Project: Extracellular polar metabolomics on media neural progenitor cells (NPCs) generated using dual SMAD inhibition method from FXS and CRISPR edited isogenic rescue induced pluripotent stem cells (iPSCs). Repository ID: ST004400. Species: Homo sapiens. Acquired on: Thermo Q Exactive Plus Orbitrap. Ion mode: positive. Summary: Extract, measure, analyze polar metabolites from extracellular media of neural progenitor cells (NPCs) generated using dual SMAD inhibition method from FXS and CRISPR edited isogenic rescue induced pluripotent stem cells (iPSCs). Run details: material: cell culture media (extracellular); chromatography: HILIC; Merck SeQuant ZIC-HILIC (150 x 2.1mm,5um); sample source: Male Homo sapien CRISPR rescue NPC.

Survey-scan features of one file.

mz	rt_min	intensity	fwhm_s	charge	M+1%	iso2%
121.076	4.58	9.0e4	149	-	-	-
112.095	4.58	8.2e4	19	-	-	-
175.086	4.58	7.5e4	21	-	-	-
250.987	4.58	6.5e4	10	-	-	-
166.117	4.58	5.5e4	10	-	-	-
146.117	4.60	3.0e5	27	-	-	-
110.071	4.60	2.6e5	133	-	-	-
91.055	4.60	2.4e5	10	-	-	-
116.107	4.60	1.8e5	52	-	-	-
137.082	4.60	1.6e5	93	-	-	-
161.071	4.60	7.8e4	52	-	-	-
71.061	4.60	6.1e4	27	-	-	-
100.112	4.62	4.9e5	176	-	-	-
150.077	4.62	2.4e5	32	-	-	-
122.071	4.62	1.8e5	133	-	-	-
152.022	4.62	1.7e5	14	-	-	-
118.082	4.62	1.4e5	40	-	-	-
136.048	4.62	1.3e5	10	-	-	-
179.081	4.62	1.1e5	127	-	-	-
237.090	4.62	7.0e4	9	-	-	-
156.065	4.62	6.6e4	62	-	-	-
193.108	4.62	6.5e4	23	-	-	-
160.901	4.62	5.8e4	10	-	-	-
166.072	4.65	5.8e5	16	-	-	-
213.159	4.65	7.0e4	13	-	-	-
103.123	4.65	6.1e4	9	-	-	-
82.066	4.65	5.8e4	11	-	-	-
118.091	4.67	1.3e5	14	-	-	-
190.097	4.67	1.1e5	92	-	-	-
176.118	4.67	8.7e4	56	-	-	-
258.170	4.70	2.2e5	11	-	-	-
218.138	4.70	1.6e5	24	-	-	-
214.064	4.70	9.5e4	20	-	-	-
230.102	4.70	6.9e4	22	-	-	-
122.077	4.70	6.7e4	9	-	-	-
147.055	4.70	6.6e4	7	-	-	-
188.176	4.70	6.5e4	14	-	-	-
225.123	4.70	6.4e4	45	-	-	-
310.128	4.72	1.2e5	24	-	-	-
345.087	4.72	6.7e4	9	-	-	-
91.055	4.74	4.6e5	9	-	-	-
204.087	4.74	1.7e5	77	-	-	-
182.081	4.74	1.5e5	19	-	-	-
118.091	4.74	1.3e5	80	-	-	-
236.072	4.74	9.4e4	27	-	-	-
240.142	4.74	8.7e4	36	-	-	-
275.075	4.77	1.4e5	24	-	-	-
159.076	4.77	1.4e5	73	-	-	-
127.050	4.77	1.1e5	39	-	-	-
182.092	4.77	9.8e4	142	-	-	-
355.368	4.77	7.8e4	37	-	-	-
82.014	4.77	7.7e4	36	-	-	-
180.138	4.79	5.7e5	54	1	12	-
190.107	4.79	3.1e5	79	-	-	-
144.138	4.79	2.9e5	10	-	-	-
158.129	4.79	2.7e5	62	-	-	-
120.094	4.79	1.7e5	10	-	-	-
129.066	4.79	1.4e5	167	-	-	-
120.089	4.79	1.3e5	29	-	-	-
141.121	4.79	1.3e5	92	-	-	-
333.168	4.79	1.2e5	16	-	-	-
416.373	4.79	1.2e5	57	-	-	-
166.105	4.79	1.0e5	9	-	-	-
167.101	4.79	1.0e5	11	-	-	-
209.096	4.79	9.7e4	17	-	-	-
136.076	4.79	9.5e4	57	-	-	-
117.066	4.79	8.8e4	36	-	-	-
248.170	4.79	8.0e4	92	-	-	-
156.077	4.79	7.4e4	16	-	-	-
462.284	4.79	7.3e4	10	-	-	-
86.060	4.82	5.1e5	76	-	-	-
518.213	4.82	2.9e5	10	1	48	-
268.133	4.82	2.9e5	13	-	-	-
165.113	4.82	2.1e5	123	-	-	-
188.068	4.82	1.8e5	11	-	-	-
228.232	4.82	1.3e5	165	-	-	-
228.102	4.82	1.3e5	17	-	-	-
212.105	4.82	1.3e5	10	-	-	-
394.160	4.82	1.2e5	16	-	-	-
397.110	4.82	1.0e5	17	-	-	-
128.082	4.82	1.0e5	87	-	-	-
548.295	4.82	8.6e4	7	-	-	-
175.108	4.82	8.2e4	53	-	-	-
215.094	4.82	7.8e4	10	-	-	-
121.078	4.84	4.5e5	11	-	-	-
105.070	4.84	4.1e5	20	-	-	-
167.083	4.84	3.8e5	10	-	-	-
244.063	4.84	3.5e5	16	-	-	-
102.047	4.84	2.2e5	10	-	-	-
93.070	4.84	2.2e5	13	-	-	-
121.065	4.84	2.0e5	13	-	-	-
255.155	4.84	1.7e5	43	-	-	-
270.108	4.84	1.7e5	27	-	-	-
369.111	4.84	1.7e5	11	-	-	-
119.073	4.84	1.5e5	11	-	-	-
216.084	4.84	1.4e5	14	-	-	-
77.039	4.84	1.4e5	10	-	-	-
179.118	4.84	1.4e5	79	-	-	-
298.114	4.84	1.3e5	17	-	-	-
316.189	4.84	1.3e5	40	-	-	-
132.066	4.84	1.2e5	160	-	-	-
546.487	4.84	1.1e5	49	-	-	-
255.243	4.84	8.6e4	37	-	-	-
245.113	4.84	8.6e4	27	-	-	-
247.106	4.84	7.9e4	9	-	-	-
96.064	4.84	7.8e4	27	-	-	-
117.102	4.86	2.8e5	105	-	-	-
207.113	4.86	2.7e5	14	-	-	-
230.117	4.86	2.2e5	21	-	-	-
148.076	4.86	1.6e5	16	-	-	-
277.147	4.86	1.4e5	13	-	-	-
310.114	4.86	1.3e5	83	-	-	-
274.107	4.89	2.8e5	14	-	-	-
187.108	4.89	2.6e5	87	-	-	-
229.154	4.89	1.9e5	19	-	-	-
220.040	4.89	1.7e5	39	-	-	-
261.121	4.89	1.2e5	19	-	-	-
195.088	4.89	1.2e5	37	-	-	-
192.102	4.91	2.0e5	20	-	-	-
211.107	4.91	1.7e5	133	-	-	-
122.096	4.91	1.7e5	17	-	-	-
121.087	4.91	1.4e5	6	-	-	-
168.113	4.91	1.4e5	135	-	-	-
280.121	4.91	1.2e5	14	-	-	-
166.066	4.91	1.2e5	14	-	-	-
185.128	4.91	1.1e5	72	-	-	-
421.137	4.91	8.9e4	14	-	-	-
105.122	4.91	8.6e4	34	-	-	-
564.358	4.91	8.1e4	24	-	-	-
200.058	4.91	7.8e4	19	-	-	-
402.233	4.91	7.4e4	14	-	-	-
265.111	4.91	6.9e4	31	-	-	-
316.136	4.93	2.8e5	14	-	-	-
235.080	4.93	1.6e5	21	-	-	-
120.091	4.93	1.1e5	39	-	-	-
200.184	4.93	1.1e5	166	-	-	-
190.126	4.93	8.1e4	17	-	-	-
156.077	4.93	7.3e4	19	-	-	-
391.093	4.93	7.2e4	13	-	-	-
196.097	4.93	6.4e4	10	-	-	-
132.081	4.93	6.4e4	19	-	-	-
265.121	4.96	1.1e5	9	-	-	-
223.107	4.96	9.8e4	62	-	-	-
209.102	4.96	7.4e4	23	-	-	-
161.128	4.96	6.1e4	19	-	-	-
110.060	4.98	2.9e5	136	-	-	-
181.097	4.98	2.5e5	150	-	-	-
125.107	4.98	1.8e5	102	-	-	-
295.158	4.98	1.8e5	19	-	-	-
170.129	4.98	1.7e5	70	-	-	-
405.199	4.98	9.9e4	123	-	-	-
194.067	4.98	9.6e4	24	-	-	-
268.186	4.98	8.6e4	26	-	-	-
400.244	4.98	8.1e4	10	-	-	-
248.169	4.98	8.0e4	24	-	-	-
248.078	4.98	6.8e4	16	-	-	-
111.056	5.01	2.7e5	163	-	-	-
75.100	5.01	2.6e5	92	-	-	-
84.081	5.01	2.4e5	136	-	-	-
163.086	5.01	1.5e5	87	-	-	-
160.062	5.01	1.2e5	20	-	-	-
186.222	5.01	1.0e5	20	-	-	-
178.097	5.01	8.7e4	13	-	-	-
128.090	5.01	8.5e4	27	-	-	-
134.118	5.01	7.5e4	23	-	-	-
253.121	5.03	4.9e5	19	-	-	-
141.066	5.03	2.4e5	102	-	-	-
332.331	5.03	2.4e5	11	-	-	-
114.111	5.03	2.2e5	86	-	-	-
162.102	5.03	1.8e5	49	-	-	-
178.133	5.03	1.3e5	63	-	-	-
178.086	5.03	1.2e5	33	-	-	-
275.103	5.03	1.2e5	19	-	-	-
168.149	5.03	1.1e5	53	-	-	-
119.086	5.03	8.6e4	21	-	-	-
128.082	5.03	8.5e4	24	-	-	-
184.144	5.03	8.4e4	34	-	-	-
520.332	5.03	8.4e4	19	-	-	-
227.175	5.03	7.1e4	10	-	-	-
247.106	5.03	6.2e4	17	-	-	-
142.134	5.05	7.6e4	27	-	-	-
225.123	5.05	6.3e4	26	-	-	-
164.070	5.05	5.8e4	16	-	-	-
160.901	5.08	6.9e4	11	-	-	-
180.088	5.08	6.6e4	14	-	-	-
127.106	5.08	6.5e4	24	-	-	-
175.097	5.08	6.1e4	19	-	-	-
193.108	5.08	5.0e4	11	-	-	-
125.038	5.10	1.6e5	74	-	-	-
193.155	5.10	1.1e5	56	-	-	-
227.102	5.10	1.0e5	93	-	-	-
188.176	5.10	7.9e4	29	-	-	-
187.144	5.10	6.8e4	17	-	-	-
116.090	5.10	6.6e4	20	-	-	-
139.988	5.10	6.4e4	13	-	-	-
140.126	5.10	5.5e4	11	-	-	-
109.076	5.13	3.1e5	165	-	-	-
91.055	5.13	2.7e5	10	-	-	-
165.102	5.13	2.2e5	31	-	-	-
142.097	5.13	2.2e5	60	-	-	-
117.139	5.13	1.8e5	17	-	-	-
128.954	5.13	1.3e5	7	-	-	-
141.051	5.13	1.2e5	95	-	-	-
182.104	5.13	1.1e5	11	-	-	-
214.143	5.13	7.7e4	21	-	-	-
154.050	5.13	6.0e4	11	-	-	-
180.129	5.13	5.7e4	14	-	-	-
115.123	5.15	5.2e5	61	-	-	-
162.112	5.15	3.6e5	37	-	-	-
85.076	5.15	2.9e5	130	-	-	-
70.066	5.15	2.9e5	66	-	-	-
164.067	5.15	2.8e5	86	-	-	-
213.123	5.15	2.7e5	76	-	-	-
137.071	5.15	2.6e5	180	-	-	-
208.144	5.15	2.3e5	34	-	-	-
89.108	5.15	2.2e5	87	-	-	-
250.079	5.15	1.8e5	16	-	-	-
210.196	5.15	1.7e5	49	-	-	-
223.165	5.15	1.5e5	41	-	-	-
228.097	5.15	1.4e5	14	-	-	-
179.081	5.15	9.6e4	24	-	-	-
176.118	5.15	8.8e4	36	-	-	-
175.002	5.17	1.5e5	20	-	-	-
266.053	5.17	1.2e5	21	-	-	-
249.144	5.17	7.1e4	24	-	-	-
175.086	5.17	6.5e4	9	-	-	-
163.112	5.17	6.3e4	9	-	-	-
186.112	5.17	6.0e4	14	-	-	-
240.180	5.17	5.1e4	14	-	-	-
114.103	5.20	2.5e5	49	-	-	-
120.102	5.20	2.2e5	20	-	-	-
146.165	5.20	2.1e5	37	-	-	-
149.128	5.20	1.2e5	44	-	-	-
119.118	5.20	1.0e5	27	-	-	-
176.875	5.20	6.6e4	10	-	-	-
176.066	5.22	2.5e5	9	-	-	-
236.124	5.22	1.7e5	13	-	-	-
154.086	5.22	1.2e5	37	-	-	-
200.058	5.22	7.6e4	10	-	-	-
111.044	5.22	7.2e4	29	-	-	-
139.018	5.24	3.0e5	96	-	-	-
132.095	5.24	2.9e5	10	-	-	-
253.085	5.24	2.7e5	17	-	-	-
97.992	5.24	1.9e5	36	-	-	-
255.046	5.24	1.7e5	33	-	-	-
182.129	5.24	1.6e5	43	-	-	-
191.186	5.24	1.1e5	27	-	-	-
258.108	5.24	9.9e4	9	-	-	-
164.118	5.24	9.8e4	46	-	-	-
313.175	5.24	8.3e4	33	-	-	-
166.134	5.24	8.2e4	13	-	-	-
253.128	5.24	5.8e4	11	-	-	-
154.134	5.27	3.5e5	63	-	-	-
126.066	5.27	2.6e5	14	-	-	-
210.079	5.27	2.3e5	11	-	-	-
91.054	5.27	2.2e5	7	-	-	-
153.102	5.27	2.1e5	116	-	-	-
326.192	5.27	1.7e5	9	-	-	-
182.084	5.27	1.5e5	43	-	-	-
191.081	5.27	1.5e5	100	-	-	-
193.133	5.27	1.2e5	155	-	-	-
132.088	5.27	1.2e5	10	-	-	-
118.092	5.27	1.1e5	20	-	-	-
212.084	5.27	1.1e5	41	-	-	-
132.111	5.27	9.8e4	7	-	-	-
198.079	5.29	5.6e5	123	-	-	-
222.116	5.29	2.8e5	10	-	-	-
283.069	5.29	2.5e5	7	-	-	-
200.164	5.29	2.0e5	7	-	-	-
416.260	5.29	1.9e5	7	-	-	-
231.134	5.29	1.8e5	112	-	-	-
370.233	5.29	1.7e5	7	-	-	-
333.168	5.29	9.7e4	11	-	-	-
252.101	5.29	8.0e4	6	-	-	-
135.092	5.29	6.7e4	14	-	-	-
152.118	5.32	3.6e5	33	-	-	-
195.113	5.32	3.0e5	30	-	-	-
86.100	5.32	3.0e5	7	-	-	-
210.123	5.32	2.1e5	16	-	-	-
129.139	5.32	2.0e5	19	-	-	-
472.176	5.32	2.0e5	9	-	-	-
128.118	5.32	2.0e5	30	-	-	-
221.092	5.32	1.9e5	11	-	-	-
162.076	5.32	1.2e5	7	-	-	-
383.217	5.32	1.2e5	57	-	-	-
279.159	5.32	1.1e5	162	-	-	-
126.091	5.32	1.1e5	53	-	-	-
180.102	5.32	1.1e5	17	-	-	-
230.150	5.32	1.0e5	19	-	-	-
217.118	5.32	9.8e4	16	-	-	-
170.096	5.32	9.4e4	31	-	-	-
239.248	5.32	7.3e4	24	-	-	-
119.060	5.32	6.4e4	14	-	-	-
130.123	5.34	4.2e5	117	-	-	-
173.128	5.34	3.9e5	16	-	-	-
196.133	5.34	2.2e5	13	-	-	-
183.113	5.34	1.9e5	90	-	-	-
140.068	5.34	1.6e5	7	-	-	-
167.154	5.34	1.6e5	27	-	-	-
339.373	5.34	1.6e5	37	-	-	-
152.082	5.34	1.4e5	116	-	-	-
210.112	5.34	1.4e5	23	-	-	-
198.124	5.34	1.4e5	56	-	-	-
167.118	5.34	1.1e5	115	-	-	-
108.045	5.34	1.0e5	126	-	-	-
142.122	5.34	7.8e4	7	-	-	-
186.124	5.36	4.2e5	100	-	-	-
96.081	5.36	2.9e5	77	-	-	-
342.169	5.36	2.8e5	9	-	-	-
87.094	5.36	1.8e5	11	-	-	-
302.114	5.36	1.8e5	10	-	-	-
192.113	5.36	1.6e5	31	-	-	-
131.082	5.36	9.5e4	27	-	-	-
533.124	5.39	3.4e5	8	-	-	-
141.139	5.39	2.4e5	27	-	-	-
409.211	5.39	1.7e5	7	-	-	-
297.159	5.41	5.2e5	14	-	-	-
76.076	5.41	3.3e5	11	-	-	-
607.739	5.41	3.3e5	4	-	-	-
535.120	5.41	1.7e5	6	-	-	-
157.133	5.43	2.7e5	34	-	-	-
726.789	5.43	1.9e5	6	-	-	-
237.091	5.46	4.5e5	7	-	-	-
81.976	5.57	5.5e5	13	-	-	-
74.059	5.57	3.6e5	8	-	-	-
79.589	5.60	4.2e5	14	-	-	-
477.540	5.60	4.0e5	10	-	-	-
157.133	5.62	4.2e5	68	-	-	-
476.871	5.62	3.3e5	11	-	-	-
81.976	5.64	3.6e5	15	-	-	-
144.102	5.67	3.1e5	64	-	-	-
283.096	5.76	4.5e5	11	-	-	-
409.211	5.76	2.9e5	10	-	-	-
517.157	5.79	5.2e5	17	-	-	-
312.195	5.81	4.8e5	13	-	-	-
734.275	5.81	4.7e5	10	2	85	-
159.092	5.81	3.5e5	11	-	-	-
132.081	5.81	2.1e5	16	-	-	-
102.055	5.83	5.6e5	13	-	-	-
146.060	5.83	4.9e5	11	-	-	-
451.197	5.83	3.6e5	8	-	-	-
726.788	5.83	3.1e5	6	-	-	-
144.081	5.83	2.7e5	14	-	-	-
118.065	5.83	2.7e5	11	-	-	-
518.237	5.83	2.2e5	7	-	-	-
317.083	5.83	1.8e5	8	-	-	-
164.092	5.86	5.8e5	16	-	-	-
516.163	5.86	5.7e5	21	-	-	-
280.138	5.86	5.4e5	14	-	-	-
608.739	5.86	1.8e5	10	-	-	-
108.978	5.88	3.9e5	11	-	-	-
235.074	5.88	2.1e5	16	-	-	-
81.920	5.88	1.6e5	9	-	-	-
131.156	5.88	1.4e5	13	-	-	-
236.082	5.88	1.2e5	23	-	-	-
383.217	5.88	1.1e5	16	-	-	-
262.128	5.90	4.5e5	16	-	-	-
533.124	5.90	3.2e5	11	1	52	66
91.055	5.90	2.1e5	13	-	-	-
406.167	5.90	1.9e5	16	-	-	-
396.227	5.93	2.4e5	14	-	-	-
352.164	5.93	1.7e5	10	-	-	-
299.175	5.93	1.3e5	14	-	-	-
167.093	5.93	1.3e5	47	-	-	-
382.211	5.95	3.7e5	11	-	-	-
710.274	5.95	3.3e5	10	-	-	-
759.266	5.95	3.0e5	9	-	-	-
775.238	5.95	1.9e5	10	-	-	-
124.041	5.95	1.5e5	10	-	-	-
354.078	5.95	1.4e5	13	-	-	-
134.118	5.97	1.4e5	23	-	-	-
374.160	5.97	1.2e5	26	-	-	-
726.241	5.97	9.9e4	9	-	-	-
388.253	5.97	8.1e4	47	-	-	-
169.072	5.97	7.9e4	39	-	-	-
120.011	5.97	7.5e4	7	-	-	-
170.081	6.00	5.8e5	51	-	-	-
302.114	6.00	2.9e5	17	-	-	-
521.170	6.00	1.5e5	16	-	-	-
482.191	6.00	1.2e5	11	-	-	-
575.098	6.00	7.7e4	11	-	-	-
252.191	6.00	7.2e4	10	-	-	-
300.201	6.00	6.9e4	23	-	-	-
206.025	6.02	5.0e5	31	-	-	-
186.124	6.02	4.5e5	106	-	-	-
315.017	6.02	4.4e5	24	-	-	-
472.176	6.02	3.5e5	16	-	-	-
369.216	6.02	2.2e5	24	-	-	-
506.202	6.02	1.5e5	19	-	-	-
236.035	6.02	1.3e5	46	-	-	-
121.040	6.02	1.1e5	14	-	-	-
280.062	6.02	1.0e5	11	-	-	-
156.991	6.02	6.1e4	23	-	-	-
244.092	6.05	1.9e5	13	-	-	-
169.076	6.05	1.2e5	30	-	-	-
504.173	6.05	1.0e5	9	-	-	-
72.045	6.05	6.1e4	17	-	-	-
118.092	6.05	6.1e4	10	-	-	-
138.055	6.07	3.0e5	21	-	-	-
279.159	6.07	9.5e4	40	-	-	-
